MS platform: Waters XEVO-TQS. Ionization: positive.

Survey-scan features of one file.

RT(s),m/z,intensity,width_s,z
378,612.548,1.3e8,8,-
378,612.484,1.3e8,8,-
378,612.420,1.3e8,8,-
378,612.356,1.3e8,8,-
378,612.292,1.3e8,8,-
378,612.228,1.3e8,8,-
378,612.164,1.3e8,8,-
378,612.100,1.3e8,8,-
378,612.036,1.3e8,8,-
378,611.972,1.3e8,8,-
378,611.908,1.3e8,8,-
378,611.844,1.3e8,8,-
378,568.630,1.3e8,8,-
378,568.566,1.3e8,8,-
378,568.502,1.3e8,8,-
378,568.438,1.3e8,8,-
378,568.374,1.3e8,8,-
378,612.676,1.3e8,8,-
378,613.124,1.3e8,8,-
378,613.060,1.3e8,8,-
378,612.996,1.3e8,8,-
378,612.932,1.3e8,8,-
378,612.868,1.3e8,8,-
378,612.804,1.3e8,8,-
378,612.740,1.3e8,8,-
382,167.045,1.3e8,41,-
382,144.568,1.3e8,208,-
382,144.696,1.3e8,216,-
382,144.632,1.3e8,212,-
382,144.952,1.3e8,216,-
382,145.208,1.3e8,214,-
384,145.272,1.3e8,212,-
397,145.272,1.3e8,212,-
399,758.321,1.3e8,186,-
399,758.384,1.3e8,186,-
399,758.577,1.3e8,186,-
399,758.513,1.3e8,186,-
411,759.537,1.3e8,157,-
411,759.473,1.3e8,159,-
415,759.985,1.3e8,169,-
415,759.601,1.3e8,157,-
415,760.369,1.3e8,171,-
417,360.422,1.3e8,161,-
417,759.729,1.3e8,163,-
417,759.665,1.3e8,155,-
417,760.497,1.3e8,171,-
417,760.433,1.3e8,171,-
417,760.305,1.3e8,173,-
419,499.550,1.3e8,8,-
419,499.358,1.3e8,8,-
419,497.181,1.3e8,10,-
419,497.053,1.3e8,10,-
419,496.989,1.3e8,12,-
419,496.925,1.3e8,12,-
419,496.861,1.3e8,12,-
419,496.797,1.3e8,12,-
419,496.733,1.3e8,12,-
419,496.669,1.3e8,14,-
419,496.605,1.3e8,14,-
419,496.541,1.3e8,14,-
419,496.477,1.3e8,10,-
419,496.412,1.3e8,14,-
419,496.348,1.3e8,10,-
419,499.294,1.3e8,8,-
419,521.766,1.3e8,10,-
419,521.702,1.3e8,10,-
419,521.638,1.3e8,8,-
419,521.574,1.3e8,8,-
419,521.510,1.3e8,10,-
419,521.445,1.3e8,8,-
419,521.381,1.3e8,8,-
419,521.318,1.3e8,8,-
419,521.253,1.3e8,8,-
419,496.284,1.3e8,10,-
419,496.220,1.3e8,10,-
419,496.156,1.3e8,14,-
419,496.092,1.3e8,10,-
419,496.028,1.3e8,10,-
419,495.964,1.3e8,10,-
419,495.900,1.3e8,14,-
419,495.836,1.3e8,14,-
419,495.772,1.3e8,10,-
419,144.504,1.3e8,202,-
421,805.630,1.3e8,8,-
421,805.694,1.3e8,6,-
421,147.065,1.3e8,175,-
421,805.566,1.3e8,8,-
421,805.502,1.3e8,8,-
421,803.838,1.3e8,8,-
421,757.936,1.3e8,159,-
421,716.452,1.3e8,82,-
421,716.388,1.3e8,82,-
421,716.324,1.3e8,80,-
421,716.260,1.3e8,82,-
421,716.132,1.3e8,82,-
421,716.068,1.3e8,80,-
421,761.585,1.3e8,153,-
421,759.921,1.3e8,169,-
421,759.857,1.3e8,165,-
421,759.793,1.3e8,163,-
421,761.522,1.3e8,155,-
421,761.457,1.3e8,159,-
421,761.393,1.3e8,159,-
421,761.329,1.3e8,161,-
421,761.265,1.3e8,163,-
421,761.201,1.3e8,163,-
421,761.137,1.3e8,163,-
421,761.073,1.3e8,163,-
421,761.009,1.3e8,163,-
421,760.945,1.3e8,161,-
421,760.881,1.3e8,163,-
421,760.817,1.3e8,165,-
421,760.753,1.3e8,169,-
421,760.689,1.3e8,171,-
421,760.625,1.3e8,171,-
421,760.561,1.3e8,171,-
421,849.482,1.3e8,8,-
421,849.546,1.3e8,8,-
421,147.001,1.3e8,179,-
421,849.034,1.3e8,8,-
423,717.733,1.3e8,8,-
423,717.669,1.3e8,8,-
423,717.605,1.3e8,8,-
423,672.599,1.3e8,10,-
423,672.535,1.3e8,10,-
423,672.471,1.3e8,10,-
423,717.541,1.3e8,10,-
423,717.477,1.3e8,14,-
423,717.413,1.3e8,14,-
423,717.349,1.3e8,14,-
423,717.285,1.3e8,16,-
423,717.220,1.3e8,20,-
423,717.156,1.3e8,71,-
423,717.093,1.3e8,73,-
423,717.028,1.3e8,71,-
423,716.964,1.3e8,73,-
423,716.900,1.3e8,73,-
423,716.836,1.3e8,75,-
423,716.772,1.3e8,75,-
423,716.708,1.3e8,77,-
423,716.644,1.3e8,80,-
423,716.580,1.3e8,80,-
423,716.516,1.3e8,80,-
423,716.196,1.3e8,82,-
423,716.004,1.3e8,80,-
423,715.940,1.3e8,16,-
423,715.876,1.3e8,14,-
423,715.812,1.3e8,8,-
423,672.407,1.3e8,10,-
423,629.194,1.3e8,6,-
423,628.937,1.3e8,6,-
423,672.343,1.3e8,10,-
423,672.279,1.3e8,10,-
423,672.215,1.3e8,10,-
423,672.151,1.3e8,10,-
423,672.087,1.3e8,10,-
423,672.023,1.3e8,10,-
423,584.891,1.3e8,6,-
423,583.867,1.3e8,12,-
423,146.937,1.3e8,177,-
425,359.526,1.3e8,161,-
425,361.447,1.3e8,161,-
429,359.590,1.3e8,137,-
429,361.511,1.3e8,131,-
431,761.329,1.3e8,161,-
431,761.201,1.3e8,163,-
433,359.654,1.3e8,110,-
433,786.489,1.3e8,155,-
433,786.553,1.3e8,155,-
433,786.617,1.3e8,153,-
433,786.425,1.3e8,157,-
433,786.104,1.3e8,155,-
433,786.169,1.3e8,157,-
433,786.233,1.3e8,157,-
433,786.297,1.3e8,157,-
433,786.361,1.3e8,157,-
433,757.872,1.3e8,139,-
433,761.265,1.3e8,163,-
435,254.325,1.3e8,8,-
435,254.261,1.3e8,10,-
435,254.197,1.3e8,10,-
435,254.132,1.3e8,10,-
435,254.068,1.3e8,10,-
435,254.004,1.3e8,10,-
435,253.940,1.3e8,10,-
435,253.876,1.3e8,10,-
435,253.812,1.3e8,10,-
435,253.748,1.3e8,10,-
435,253.684,1.3e8,10,-
435,253.620,1.3e8,8,-
435,252.468,1.3e8,8,-
435,252.404,1.3e8,12,-
435,252.340,1.3e8,14,-
435,252.276,1.3e8,14,-
435,251.507,1.3e8,12,-
435,359.718,1.3e8,110,-
435,358.310,1.3e8,14,-
435,787.129,1.3e8,145,-
435,787.193,1.3e8,151,-
435,761.522,1.3e8,155,-
435,761.457,1.3e8,159,-
435,761.393,1.3e8,159,-
435,362.471,1.3e8,96,-
435,361.767,1.3e8,47,-
435,361.703,1.3e8,84,-
435,361.575,1.3e8,110,-
435,362.599,1.3e8,45,-
435,363.496,1.3e8,8,-
435,363.432,1.3e8,12,-
435,363.368,1.3e8,14,-
435,363.304,1.3e8,14,-
435,363.240,1.3e8,33,-
435,362.791,1.3e8,98,-
435,362.727,1.3e8,98,-
435,634.507,1.3e8,8,-
437,252.212,1.3e8,20,-
437,252.147,1.3e8,20,-
437,252.083,1.3e8,20,-
437,252.019,1.3e8,20,-
437,251.955,1.3e8,22,-
437,251.891,1.3e8,22,-
437,251.827,1.3e8,20,-
437,251.763,1.3e8,20,-
437,251.699,1.3e8,20,-
437,251.635,1.3e8,18,-
437,251.571,1.3e8,14,-
437,359.846,1.3e8,108,-
437,359.782,1.3e8,114,-
437,359.910,1.3e8,110,-
437,359.974,1.3e8,108,-
437,360.358,1.3e8,137,-
437,360.294,1.3e8,108,-
437,360.230,1.3e8,108,-
437,360.166,1.3e8,108,-
437,360.102,1.3e8,108,-
437,360.038,1.3e8,108,-
437,358.374,1.3e8,120,-
437,786.681,1.3e8,151,-
437,786.745,1.3e8,151,-
437,786.809,1.3e8,145,-
437,786.873,1.3e8,143,-
437,787.065,1.3e8,143,-
437,787.257,1.3e8,143,-
437,787.321,1.3e8,143,-
437,787.385,1.3e8,143,-
437,362.535,1.3e8,100,-
437,362.407,1.3e8,18,-
437,362.343,1.3e8,16,-
437,362.279,1.3e8,14,-
437,362.215,1.3e8,18,-
437,362.151,1.3e8,20,-
437,362.087,1.3e8,45,-
437,362.023,1.3e8,29,-
437,361.959,1.3e8,45,-
437,361.895,1.3e8,45,-
437,361.831,1.3e8,88,-
437,361.639,1.3e8,106,-
437,363.176,1.3e8,90,-
437,363.112,1.3e8,98,-
437,363.048,1.3e8,98,-
437,362.984,1.3e8,98,-
437,362.919,1.3e8,100,-
437,362.856,1.3e8,98,-
437,362.663,1.3e8,75,-
439,787.001,1.3e8,145,-
439,787.449,1.3e8,141,-
439,787.513,1.3e8,141,-
439,786.040,1.3e8,149,-
441,786.937,1.3e8,143,-
441,787.577,1.3e8,141,-
441,144.824,1.3e8,216,-
441,144.760,1.3e8,218,-
441,145.144,1.3e8,216,-
441,145.080,1.3e8,216,-
441,145.016,1.3e8,216,-
441,144.952,1.3e8,216,-
441,144.888,1.3e8,216,-
444,787.641,1.3e8,139,-
444,785.977,1.3e8,143,-
444,716.260,1.3e8,82,-
444,761.714,1.3e8,151,-
444,761.649,1.3e8,151,-
444,761.585,1.3e8,153,-
444,144.568,1.3e8,208,-
444,144.696,1.3e8,216,-
444,144.632,1.3e8,212,-
444,145.208,1.3e8,214,-
446,787.705,1.3e8,139,-
448,787.769,1.3e8,135,-
450,359.590,1.3e8,137,-
452,787.833,1.3e8,135,-
452,361.511,1.3e8,131,-
452,820.290,1.3e8,8,-
452,820.226,1.3e8,8,-
452,820.162,1.3e8,8,-
452,820.098,1.3e8,8,-
452,820.034,1.3e8,8,-
452,820.354,1.3e8,8,-
452,820.994,1.3e8,8,-
452,820.930,1.3e8,8,-
452,820.802,1.3e8,6,-
452,820.738,1.3e8,8,-
452,820.674,1.3e8,8,-
452,821.058,1.3e8,8,-
452,820.482,1.3e8,8,-
452,820.418,1.3e8,8,-
452,820.610,1.3e8,8,-
452,820.546,1.3e8,8,-
454,787.897,1.3e8,133,-
454,788.025,1.3e8,133,-
454,788.089,1.3e8,135,-
454,788.153,1.3e8,133,-
456,788.217,1.3e8,133,-
456,788.281,1.3e8,128,-
456,761.778,1.3e8,149,-
456,761.714,1.3e8,151,-
456,761.649,1.3e8,151,-
460,784.248,1.3e8,131,-
460,784.376,1.3e8,131,-
460,784.440,1.3e8,128,-
460,784.568,1.3e8,126,-
460,787.961,1.3e8,133,-
460,785.912,1.3e8,133,-
460,788.345,1.3e8,128,-
460,762.098,1.3e8,137,-
460,761.842,1.3e8,149,-
462,784.056,1.3e8,128,-
462,784.120,1.3e8,128,-
462,784.184,1.3e8,131,-
462,784.312,1.3e8,131,-
462,784.504,1.3e8,131,-
462,784.632,1.3e8,126,-
462,784.696,1.3e8,126,-
462,785.848,1.3e8,124,-
462,788.409,1.3e8,126,-
462,788.473,1.3e8,120,-
462,761.970,1.3e8,135,-
462,761.906,1.3e8,149,-
464,360.422,1.3e8,161,-
464,358.438,1.3e8,165,-
464,144.952,1.3e8,216,-
464,144.888,1.3e8,216,-
466,784.760,1.3e8,118,-
466,788.537,1.3e8,120,-
466,788.601,1.3e8,118,-
466,716.452,1.3e8,82,-
468,783.992,1.3e8,108,-
468,780.343,1.3e8,63,-
468,784.824,1.3e8,112,-
468,788.665,1.3e8,116,-
470,359.590,1.3e8,137,-
472,784.888,1.3e8,108,-
472,785.080,1.3e8,116,-
472,785.144,1.3e8,116,-
472,785.272,1.3e8,108,-
472,785.848,1.3e8,124,-
472,788.729,1.3e8,112,-
472,762.034,1.3e8,135,-
474,359.654,1.3e8,110,-
474,361.511,1.3e8,131,-
476,359.718,1.3e8,110,-
476,785.016,1.3e8,108,-
476,785.208,1.3e8,110,-
476,757.808,1.3e8,114,-
476,762.226,1.3e8,135,-
476,762.162,1.3e8,135,-
476,762.098,1.3e8,137,-
480,783.992,1.3e8,108,-
480,784.952,1.3e8,108,-
480,785.336,1.3e8,106,-
482,788.793,1.3e8,106,-
484,360.422,1.3e8,161,-
484,785.400,1.3e8,104,-
484,785.464,1.3e8,102,-
484,788.857,1.3e8,92,-
486,782.776,1.3e8,73,-
486,782.904,1.3e8,71,-
486,785.784,1.3e8,100,-
488,782.520,1.3e8,84,-
488,782.456,1.3e8,94,-
488,780.599,1.3e8,63,-
488,780.663,1.3e8,61,-
488,780.791,1.3e8,47,-
488,780.855,1.3e8,47,-
488,780.919,1.3e8,47,-
488,780.983,1.3e8,51,-
488,781.047,1.3e8,63,-
488,781.111,1.3e8,61,-
488,781.175,1.3e8,63,-
488,781.239,1.3e8,65,-
488,781.303,1.3e8,65,-
488,781.367,1.3e8,45,-
488,781.431,1.3e8,18,-
488,781.559,1.3e8,18,-
488,782.007,1.3e8,49,-
488,782.071,1.3e8,90,-
488,782.135,1.3e8,90,-
488,782.199,1.3e8,92,-
488,782.263,1.3e8,94,-
488,782.327,1.3e8,92,-
